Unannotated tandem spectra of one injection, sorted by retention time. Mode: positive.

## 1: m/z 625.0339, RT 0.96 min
strong (>30%): 622.0289
medium (5-30%): 623.0317 540.0060

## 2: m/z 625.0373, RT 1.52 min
strong (>30%): 622.0291
medium (5-30%): 623.0318 540.0066
weak (<5%): 477.9890

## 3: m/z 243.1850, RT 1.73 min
strong (>30%): 102.0927 123.1193
medium (5-30%): 81.0719 84.0820 128.1112 95.0854

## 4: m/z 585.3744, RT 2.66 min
strong (>30%): 585.3741 202.1086 102.0927
medium (5-30%): 302.1978 402.2146 284.1866 385.2679 123.1187
weak (<5%): 203.1093 228.1240 403.2075 485.3583 128.1076 145.0489 184.1737 558.0315

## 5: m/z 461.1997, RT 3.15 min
strong (>30%): 461.1990 459.1835
weak (<5%): 139.1110

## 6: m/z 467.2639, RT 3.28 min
strong (>30%): 467.2632 382.2119
medium (5-30%): 383.2054
weak (<5%): 297.1611 129.1069

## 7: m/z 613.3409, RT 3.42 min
strong (>30%): 613.3412 120.0823
medium (5-30%): 129.1034 86.0988 263.1039 341.1960 207.1145 235.1073 169.1333 320.1272 228.0968 159.0780 407.1558 110.0739 505.3076 172.0795 332.1298 570.8057 204.1365 131.0816 175.0729 541.3269 212.1024 104.0531
weak (<5%): 157.1339 317.1488

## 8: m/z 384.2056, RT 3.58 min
strong (>30%): 384.2063
medium (5-30%): 331.2213 382.2014 381.7013 89.0604 202.1077 251.0809 360.2461

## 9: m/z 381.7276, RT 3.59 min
strong (>30%): 277.0985 331.2133 89.0612 233.0719 251.0822 313.2074 360.2495 133.0876

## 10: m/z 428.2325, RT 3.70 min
strong (>30%): 428.2325
medium (5-30%): 425.2236 425.7234 251.0855 426.2237 133.0877 89.0593 177.1143 403.2122 207.0549
weak (<5%): 277.0964 202.1112 240.1175

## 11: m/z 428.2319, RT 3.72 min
strong (>30%): 428.2329
medium (5-30%): 425.2231 425.7245 177.1143 277.0946 251.0818 426.2283 89.0614 202.1130

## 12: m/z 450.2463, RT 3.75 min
strong (>30%): 450.2434
medium (5-30%): 447.2360 447.7372 133.0882 448.2425 89.0620
weak (<5%): 177.1113 218.1022 155.0714 262.1275 277.0983 425.2204 251.0843 196.0917 321.1190 341.2394

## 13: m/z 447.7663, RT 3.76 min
strong (>30%): 133.0876 89.0619 277.1040
medium (5-30%): 177.1133 425.7295

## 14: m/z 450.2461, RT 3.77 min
strong (>30%): 450.2440
medium (5-30%): 447.2351 447.7346 133.0886 155.0745 359.2526
weak (<5%): 251.0737

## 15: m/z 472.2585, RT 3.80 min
strong (>30%): 472.2593
medium (5-30%): 469.2536 469.7549 133.0865 177.1128 89.0627
weak (<5%): 144.0775 470.2585 102.0922 166.0900 218.0965 202.1084 403.2005

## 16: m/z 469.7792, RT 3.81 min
strong (>30%): 133.0852 177.1127 89.0618 251.0826 400.8424 144.0785

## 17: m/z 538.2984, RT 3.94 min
strong (>30%): 538.2967
medium (5-30%): 110.0729 535.2878 133.0862 536.2919
weak (<5%): 284.1835 86.0966 144.0786 535.2328 535.7916 129.1028

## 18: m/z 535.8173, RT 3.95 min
strong (>30%): 533.2594
medium (5-30%): 534.2587 133.0856 110.0746 120.0818

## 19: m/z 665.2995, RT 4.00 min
strong (>30%): 665.2988 622.0311
medium (5-30%): 623.0301 129.1035 120.0825
weak (<5%): 621.9672 661.8574 156.0783 215.1407

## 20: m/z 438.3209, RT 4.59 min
strong (>30%): 338.2349 438.3221
medium (5-30%): 298.2014 339.2376 195.1371 202.1086 299.2088
weak (<5%): 300.2075

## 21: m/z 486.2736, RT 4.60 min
strong (>30%): 486.2738
medium (5-30%): 484.2543 135.0684 202.1111

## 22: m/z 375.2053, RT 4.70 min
strong (>30%): 375.2048
medium (5-30%): 373.1900 134.0579 135.0675
weak (<5%): 121.0527

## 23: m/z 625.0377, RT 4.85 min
strong (>30%): 622.0295
medium (5-30%): 623.0327 540.0066

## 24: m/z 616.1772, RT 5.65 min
strong (>30%): 616.1779 557.1644
medium (5-30%): 558.1671 614.1832 540.0075
weak (<5%): 558.0183 559.1653 455.9907 555.1683 475.9917 477.9906 498.1484 557.0876

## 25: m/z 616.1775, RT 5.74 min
strong (>30%): 616.1774
medium (5-30%): 557.1644 558.1669 614.1816
weak (<5%): 559.1728 555.1684 498.1516

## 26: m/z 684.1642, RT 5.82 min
strong (>30%): 656.1703 521.1400 657.1741 594.1643
medium (5-30%): 522.1439 595.1740 612.1796 658.1740 579.1470 654.1769 638.1592 539.1485 593.1751
weak (<5%): 498.1462 437.1909 656.0867 613.1930

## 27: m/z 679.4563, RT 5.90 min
strong (>30%): 679.4601
medium (5-30%): 616.1786 656.1737 521.1366 617.1855 594.1683
weak (<5%): 654.1786 519.1462 498.1523

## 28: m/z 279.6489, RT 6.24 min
strong (>30%): 184.0744 104.1090 198.9691 154.9436
medium (5-30%): 172.9544 216.9818 136.9320 125.0007 131.0041 180.9583 228.9814 162.9480 190.9657 112.9915 149.0155 133.0653 139.0338 86.0991 210.9685 118.9240 258.0417 81.0724 163.0182 246.9882 150.0376 213.9588 240.0375 188.9297

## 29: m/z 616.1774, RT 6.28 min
strong (>30%): 616.1776 557.1638
medium (5-30%): 558.1669 614.1814 540.0087
weak (<5%): 475.9996 555.1653 477.9931 393.9692 572.1555 455.9903 558.0156 558.0935 498.1492 559.1685

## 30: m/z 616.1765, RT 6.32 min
strong (>30%): 616.1765
medium (5-30%): 557.1631 558.1667 614.1855 540.0089
weak (<5%): 477.9879 475.9895 555.1700 559.1709 184.0767 437.2063 558.0117 572.1510 393.9691 415.9727 455.9948 556.1807 543.1497 331.9509

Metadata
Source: Mus musculus
Instrument: impact
Preparation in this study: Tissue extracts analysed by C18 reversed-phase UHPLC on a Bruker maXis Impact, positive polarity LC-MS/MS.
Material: cervix
Treatment: Trichomonas colonization
Method: C18 RP-UHPLC positive maXis Impact
MassIVE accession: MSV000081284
